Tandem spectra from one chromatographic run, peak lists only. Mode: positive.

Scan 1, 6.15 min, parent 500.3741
strong (>30%): 359.205 482.353 483.379
medium (5-30%): 290.746 347.686 357.136 381.395 399.116 400.269 415.073 419.103 431.333 439.905 442.401 447.104 469.102 476.663 481.167

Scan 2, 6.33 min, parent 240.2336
strong (>30%): 222.263
medium (5-30%): 151.162 155.159 156.181 164.211 167.201 168.210 180.208 181.200 194.073 204.252 225.230

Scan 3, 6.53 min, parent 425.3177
strong (>30%): 117.024
medium (5-30%): 407.235 408.409
weak (<5%): 357.139 365.294 367.307

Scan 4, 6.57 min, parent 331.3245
strong (>30%): 270.271
medium (5-30%): 268.265 269.268

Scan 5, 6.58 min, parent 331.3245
strong (>30%): 269.309 270.287
medium (5-30%): 268.326

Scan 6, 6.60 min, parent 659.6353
strong (>30%): 330.328 521.555 576.960 642.305
medium (5-30%): 221.083 329.402 331.290 415.124 429.261 459.265 460.444 575.089 578.319 599.349 601.414 631.508 636.328 643.009

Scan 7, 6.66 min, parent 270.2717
strong (>30%): 170.223 241.297
medium (5-30%): 82.108 109.044 137.086 141.087 213.236 214.270 252.134
weak (<5%): 59.058 81.012 97.123 111.060 139.171 144.155 155.163

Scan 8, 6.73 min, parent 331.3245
strong (>30%): 270.272
medium (5-30%): 268.265 269.269
weak (<5%): 115.087

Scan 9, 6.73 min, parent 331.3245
strong (>30%): 269.268 270.264
medium (5-30%): 268.317

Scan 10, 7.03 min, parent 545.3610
strong (>30%): 463.502 473.961 485.231 487.353 528.355 536.533
medium (5-30%): 184.056 263.236 306.295 331.386 373.381 381.370 401.051 491.395 509.287 511.592 526.473 527.393

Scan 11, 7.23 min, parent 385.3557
strong (>30%): 327.299 367.295
medium (5-30%): 197.000 268.338 273.001 293.359 311.197 324.316
weak (<5%): 241.259 253.236 286.201 296.234 301.303 303.018 317.024 325.215 350.960 359.330

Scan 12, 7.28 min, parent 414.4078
strong (>30%): 104.994 113.109 126.094 144.959 260.979 263.132 268.270 271.156 323.913 324.014 332.820

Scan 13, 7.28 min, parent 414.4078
strong (>30%): 88.100 397.301
medium (5-30%): 382.329 396.164
weak (<5%): 271.284

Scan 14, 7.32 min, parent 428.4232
strong (>30%): 102.128
medium (5-30%): 98.985 189.017 201.124 215.140 243.171 266.285 301.142 317.138 371.163 379.920 393.988

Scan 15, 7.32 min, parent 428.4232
strong (>30%): 102.089 411.293
medium (5-30%): 201.050 327.366 341.137 410.396
weak (<5%): 268.080 314.268 346.237 347.253

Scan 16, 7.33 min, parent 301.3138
strong (>30%): 240.251 269.289 270.272
medium (5-30%): 268.267 283.270 284.299

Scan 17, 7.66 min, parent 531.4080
strong (>30%): 184.075 185.078
medium (5-30%): 186.079
weak (<5%): 104.108

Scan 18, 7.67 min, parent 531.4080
strong (>30%): 184.036 185.035 512.468 513.465
medium (5-30%): 186.040

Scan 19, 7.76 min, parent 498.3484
strong (>30%): 480.375
medium (5-30%): 104.070 184.059 185.047 186.059 479.379
weak (<5%): 478.431 481.147

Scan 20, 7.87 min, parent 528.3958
strong (>30%): 104.108 184.074
medium (5-30%): 511.392
weak (<5%): 362.341 391.982 472.113

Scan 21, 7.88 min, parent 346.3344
strong (>30%): 121.112 135.085 149.077 254.319 298.369 328.346
medium (5-30%): 93.079 95.121 97.110 98.125 107.135 109.146 110.127 115.099 122.120 123.138 163.198 164.212

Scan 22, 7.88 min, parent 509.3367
strong (>30%): 120.967 164.009 346.335 466.295
medium (5-30%): 145.999 368.318 509.333
weak (<5%): 195.004

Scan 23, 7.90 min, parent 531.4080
strong (>30%): 104.108 184.074
medium (5-30%): 105.111 185.078 186.079 512.395 531.403
weak (<5%): 513.398

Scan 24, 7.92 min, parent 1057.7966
strong (>30%): 104.108 184.075 529.403
medium (5-30%): 511.392

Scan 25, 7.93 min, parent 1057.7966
strong (>30%): 529.685 632.643
medium (5-30%): 511.443 528.733 543.412

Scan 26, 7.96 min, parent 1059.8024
strong (>30%): 104.108 184.074 529.402 530.406 531.408
medium (5-30%): 105.111 185.078 186.079 492.310 511.392 512.394 513.398

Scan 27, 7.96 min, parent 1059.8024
strong (>30%): 529.356 530.359 531.361
medium (5-30%): 511.368 512.371 513.359 544.363 551.310 632.500 633.465 634.456
weak (<5%): 543.466 545.397 1000.841

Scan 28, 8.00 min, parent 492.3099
strong (>30%): 492.311
medium (5-30%): 146.983 346.335
weak (<5%): 368.318 448.285

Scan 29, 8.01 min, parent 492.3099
strong (>30%): 146.893 346.335 368.357 448.311 474.465
medium (5-30%): 307.281 347.301 431.211 432.293 449.478 475.365
weak (<5%): 157.136 186.230 457.555 483.859

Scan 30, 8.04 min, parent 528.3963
strong (>30%): 184.021 510.370
medium (5-30%): 511.358
weak (<5%): 509.536

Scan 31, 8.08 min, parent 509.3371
strong (>30%): 466.547
medium (5-30%): 491.299
weak (<5%): 368.318 447.430 465.456

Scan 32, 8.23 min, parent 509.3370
strong (>30%): 448.317 466.331
medium (5-30%): 491.301
weak (<5%): 447.526 465.486

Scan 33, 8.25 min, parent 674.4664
strong (>30%): 545.135 601.090 657.304
medium (5-30%): 527.330 531.271 583.347 589.264 599.573 601.983 615.434 639.372 656.120
weak (<5%): 433.207 489.273 543.567 590.192 613.240

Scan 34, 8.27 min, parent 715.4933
strong (>30%): 603.505 612.200 629.991 657.355 679.550 697.777
medium (5-30%): 301.150 447.337 454.346 527.447 540.866 567.310 617.551 653.370 654.223 655.559 659.245 683.193

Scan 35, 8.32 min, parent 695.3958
strong (>30%): 613.363 639.190 677.487
medium (5-30%): 183.994 308.241 403.317 527.354 531.089 579.440 583.488 597.022 633.516 635.257 637.439 660.667 665.496 676.622 678.502

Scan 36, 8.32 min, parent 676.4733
strong (>30%): 184.079 546.369 547.309 602.792 659.460
medium (5-30%): 399.105 529.309 544.759 545.604 585.548 591.185 602.009 603.522 616.381 634.360 641.409 658.522
weak (<5%): 573.366

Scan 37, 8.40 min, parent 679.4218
strong (>30%): 661.459 662.435
medium (5-30%): 401.285 618.364
weak (<5%): 597.376 643.580

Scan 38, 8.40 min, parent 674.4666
strong (>30%): 531.411 545.318 589.330 601.389 613.544 615.477 639.563 656.697 657.566
medium (5-30%): 525.532 571.404 583.517 592.361 593.072 600.257 612.563 614.538 645.731

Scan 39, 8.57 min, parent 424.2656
strong (>30%): 225.055 301.119
medium (5-30%): 105.037 329.124

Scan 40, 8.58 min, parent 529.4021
strong (>30%): 104.108 184.074
medium (5-30%): 511.393 529.405
weak (<5%): 346.338

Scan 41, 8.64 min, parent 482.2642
strong (>30%): 167.981 421.212 482.263
medium (5-30%): 104.108 439.223
weak (<5%): 133.086

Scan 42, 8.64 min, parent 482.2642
strong (>30%): 421.255
medium (5-30%): 167.930 464.548 465.423

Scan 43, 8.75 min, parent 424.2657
strong (>30%): 225.149 301.160
medium (5-30%): 105.021 329.287
weak (<5%): 406.397 407.381

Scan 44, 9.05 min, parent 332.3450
strong (>30%): 313.385 314.352
medium (5-30%): 192.172 240.280 246.177
weak (<5%): 245.036 274.204 311.182

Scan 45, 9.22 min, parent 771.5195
strong (>30%): 529.256 530.194
medium (5-30%): 363.167 476.257 585.155 586.189 626.262 641.434 642.329 685.682 686.466 687.080 689.256 711.566 712.684 753.571
weak (<5%): 714.318 752.315

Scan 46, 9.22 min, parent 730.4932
strong (>30%): 545.143 601.171 713.572
medium (5-30%): 379.256 489.131 527.324 583.326 600.034 639.491 657.562 695.537 712.671
weak (<5%): 343.386 543.736 601.975 656.744 669.542

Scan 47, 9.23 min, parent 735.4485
strong (>30%): 457.344 661.566
medium (5-30%): 301.164 370.900 427.314 458.338 617.461 647.520 650.319 675.462 677.442
weak (<5%): 443.365 593.190 639.644 662.570 679.080 705.473 717.675

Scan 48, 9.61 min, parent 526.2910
strong (>30%): 465.238 526.290
medium (5-30%): 167.981
weak (<5%): 483.245

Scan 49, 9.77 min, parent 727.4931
strong (>30%): 364.321
medium (5-30%): 363.406 642.372 653.441 667.493 669.580 678.451 708.946
weak (<5%): 209.179 444.894 645.391 710.356

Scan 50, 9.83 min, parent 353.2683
strong (>30%): 353.268
weak (<5%): 99.095 125.847 128.954 139.985 141.845 153.927 264.275 281.258 307.746 350.219

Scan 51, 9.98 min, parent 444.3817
strong (>30%): 338.402 386.280 426.227 427.321
medium (5-30%): 175.170 283.299 324.087 325.372 333.295 356.305 360.361 362.279 384.187 384.887 405.810 414.367 425.170 428.102

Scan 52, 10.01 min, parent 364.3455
strong (>30%): 272.304 290.303 346.377
medium (5-30%): 254.322 271.332 345.396
weak (<5%): 272.948

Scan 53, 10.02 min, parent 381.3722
strong (>30%): 105.022 111.910 128.954 178.848 191.985 203.012 205.828 260.717 266.928 296.760 301.045 330.141 349.424 378.751

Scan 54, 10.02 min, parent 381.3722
strong (>30%): 363.365 364.337
medium (5-30%): 289.293 307.233 321.207 322.999 346.422
weak (<5%): 293.203 295.882

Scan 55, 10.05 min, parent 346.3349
strong (>30%): 254.287 272.289
medium (5-30%): 121.037 135.060 149.166 253.251 271.297 290.301 328.366
weak (<5%): 111.056 136.115 270.316

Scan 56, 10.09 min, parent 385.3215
strong (>30%): 324.328 385.322

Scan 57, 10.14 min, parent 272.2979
strong (>30%): 254.291
medium (5-30%): 121.085 135.071 149.176 245.279 253.309 255.059
weak (<5%): 101.126 197.247

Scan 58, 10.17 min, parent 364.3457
strong (>30%): 272.263 290.248 346.335
medium (5-30%): 254.285 271.269 345.326
weak (<5%): 252.298 253.309 289.234 344.413 347.338

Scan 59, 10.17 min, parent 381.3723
strong (>30%): 92.915 181.139 200.078 232.865 261.970

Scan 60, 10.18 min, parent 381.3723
strong (>30%): 363.327
medium (5-30%): 109.137 167.128 193.210 210.152 223.193 225.280 245.274 265.851 289.350 309.369 321.148 322.189 323.281 331.256 339.352 346.383 353.386

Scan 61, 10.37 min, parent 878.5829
strong (>30%): 693.435 731.431 749.205
medium (5-30%): 527.322 577.478 605.583 637.183 675.415 692.703 747.380 748.221 750.023 787.519 843.603
weak (<5%): 581.199 691.426 802.988 805.169

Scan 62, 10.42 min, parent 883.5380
strong (>30%): 605.368 606.410 661.475
medium (5-30%): 575.327 576.444 583.420 631.584 662.378 840.483
weak (<5%): 443.349 743.611 798.874

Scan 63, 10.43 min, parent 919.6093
strong (>30%): 613.493 834.696 836.534 837.514 859.528 861.357 871.125 901.814
medium (5-30%): 280.351 543.364 555.360 606.597 635.315 659.442 679.416 793.750 858.587 902.653

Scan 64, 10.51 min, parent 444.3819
strong (>30%): 177.047 306.333 386.298 427.437
medium (5-30%): 146.918 148.949 167.085 173.056 217.193 310.343 339.326 349.332 362.659 363.265 371.339 382.364 385.437 425.409

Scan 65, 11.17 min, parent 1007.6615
strong (>30%): 629.603 921.455 922.551 925.480 932.609 947.444 949.579
medium (5-30%): 415.322 630.685 646.404 723.672 837.360 875.410 904.926 926.120 966.600 972.820 981.491

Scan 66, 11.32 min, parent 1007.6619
strong (>30%): 925.262 989.641
medium (5-30%): 675.666 685.429 701.794 727.411 730.253 746.198 775.426 817.604 875.458 893.449 922.895 931.714 949.388 977.069 986.291 990.607

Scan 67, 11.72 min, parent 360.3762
strong (>30%): 152.039 250.232 285.320 300.347 303.036
medium (5-30%): 255.294 279.077 299.250 343.344

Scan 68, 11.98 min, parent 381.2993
strong (>30%): 381.302
weak (<5%): 159.187 181.146 190.236 346.383 375.375

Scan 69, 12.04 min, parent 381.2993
strong (>30%): 380.352
medium (5-30%): 381.301 381.353

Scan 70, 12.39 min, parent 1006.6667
strong (>30%): 709.167 765.199 821.296
medium (5-30%): 599.321 653.313 707.850 711.643 731.547 747.372 763.248 763.983 766.086 803.447 820.126
weak (<5%): 652.487 675.429 691.361 822.069

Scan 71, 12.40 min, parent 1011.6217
strong (>30%): 733.492 899.671 921.636
medium (5-30%): 703.505 711.611 734.495 922.777

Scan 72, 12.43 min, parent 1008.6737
strong (>30%): 710.559 711.413 731.547 766.436 767.331 822.187 823.352 897.608
medium (5-30%): 675.422 693.473 709.526 732.420 733.450 748.193 749.485 765.420 805.531 820.862

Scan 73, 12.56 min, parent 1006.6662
strong (>30%): 709.249 763.681 765.301 821.291
medium (5-30%): 543.302 599.656 653.442 691.350 803.108 820.237 822.140 843.413 924.666 933.568 949.044 963.119 965.630 977.092

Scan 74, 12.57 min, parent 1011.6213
strong (>30%): 1011.621
medium (5-30%): 733.407 899.528 921.610
weak (<5%): 704.647 705.624 711.538 732.384 734.511 735.489 747.127 869.455 900.708 922.629 929.176 951.247 981.483 996.774

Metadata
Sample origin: Homo sapiens
Instrument: LTQ Orbitrap Velos
Time: 48 h
Treatment: viral protein NSP1 plasmid
Strain: HEK293T
Material: cells
Data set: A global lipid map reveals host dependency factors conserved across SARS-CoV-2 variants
